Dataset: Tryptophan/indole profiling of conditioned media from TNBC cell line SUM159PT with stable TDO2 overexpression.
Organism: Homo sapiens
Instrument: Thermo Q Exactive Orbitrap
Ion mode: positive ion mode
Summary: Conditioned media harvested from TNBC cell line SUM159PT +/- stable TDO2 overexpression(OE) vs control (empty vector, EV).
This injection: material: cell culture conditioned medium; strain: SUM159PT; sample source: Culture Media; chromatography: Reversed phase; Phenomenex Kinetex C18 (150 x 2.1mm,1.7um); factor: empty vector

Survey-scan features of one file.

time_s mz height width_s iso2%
247 179.014 3.2e5 7 -
247 371.949 1.3e5 7 -
247 83.064 1.1e5 2 -
247 211.003 7.9e4 3 -
247 235.932 7.9e4 9 -
247 214.003 7.5e4 9 -
247 256.445 7.4e4 7 -
247 109.989 7.2e4 3 -
247 242.034 6.9e4 10 -
247 182.993 6.8e4 6 -
247 112.956 6.4e4 15 -
247 131.118 6.0e4 13 -
247 213.435 5.2e4 11 -
247 120.015 4.8e4 17 -
247 227.011 4.4e4 8 -
247 185.023 4.1e4 3 -
247 242.982 3.9e4 2 -
247 142.967 3.8e4 9 -
247 113.059 3.5e4 2 -
247 77.043 3.5e4 6 -
247 110.016 4.5e5 6 -
247 257.443 4.3e5 9 -
247 321.987 4.2e5 8 -
247 88.509 4.2e5 6 -
247 197.992 3.9e5 9 -
247 135.992 3.1e5 9 -
247 156.966 3.0e5 24 -
247 127.967 2.9e5 11 -
247 185.115 2.9e5 20 -
247 126.955 1.7e5 12 -
247 159.965 1.5e5 15 -
247 212.011 1.4e5 6 -
247 184.961 1.4e5 20 -
247 304.891 1.4e5 11 -
247 167.982 1.3e5 7 -
247 277.965 1.2e5 11 -
247 189.959 1.1e5 12 -
247 183.985 1.0e5 6 -
247 299.912 1.0e5 5 -
247 161.003 1.0e5 11 -
247 204.024 9.6e4 3 -
247 188.997 9.2e4 10 -
247 182.977 8.8e4 17 -
247 225.987 8.7e4 11 -
247 162.002 8.5e4 15 -
247 258.886 8.4e4 11 -
247 189.997 8.3e4 14 -
247 357.448 8.2e4 7 -
247 187.960 8.0e4 17 -
247 192.990 7.7e4 10 -
247 322.488 7.2e4 7 -
247 307.405 7.2e4 9 -
247 191.993 6.3e4 11 -
247 267.901 6.2e4 4 -
247 237.431 6.0e4 13 -
247 249.970 6.0e4 10 -
247 170.469 5.2e4 9 -
247 152.036 4.9e4 5 -
247 477.831 4.8e4 14 -
247 165.067 4.1e4 3 -
247 125.096 3.7e4 2 -
247 181.993 3.4e4 2 -
247 351.435 4.9e4 14 -
247 121.971 4.8e4 10 -
248 109.524 2.8e5 5 -
248 172.996 1.1e5 13 -
248 217.998 9.9e4 10 -
248 168.484 8.1e4 5 -
248 101.509 7.9e4 28 -
248 192.159 6.4e4 7 -
248 113.007 5.9e4 25 -
248 254.949 3.9e4 3 -
248 217.954 3.9e4 8 -
248 122.964 3.9e4 7 -
248 181.995 3.8e4 4 -
248 606.919 3.5e5 20 -
248 236.938 1.7e5 20 -
248 117.028 1.7e5 2 -
248 147.970 1.2e5 9 -
248 301.975 5.9e4 11 -
248 153.033 5.6e4 9 -
248 172.993 5.1e4 5 -
248 156.976 4.6e4 4 -
248 114.961 4.4e4 26 -
248 112.988 3.9e4 10 -
248 116.962 3.8e4 20 -
248 160.965 3.7e4 17 -
248 67.996 3.4e4 7 -
248 286.892 3.3e4 2 -
248 115.017 3.2e4 2 -
249 104.008 2.6e4 2 -
249 129.951 6.0e4 13 -
249 117.934 7.4e4 23 -
250 68.993 3.6e5 10 -
250 115.039 2.9e4 2 -
250 77.999 5.5e5 37 -
250 236.930 5.0e5 14 -
250 110.017 2.3e5 8 -
250 94.546 1.7e5 3 -
250 155.974 1.2e5 11 -
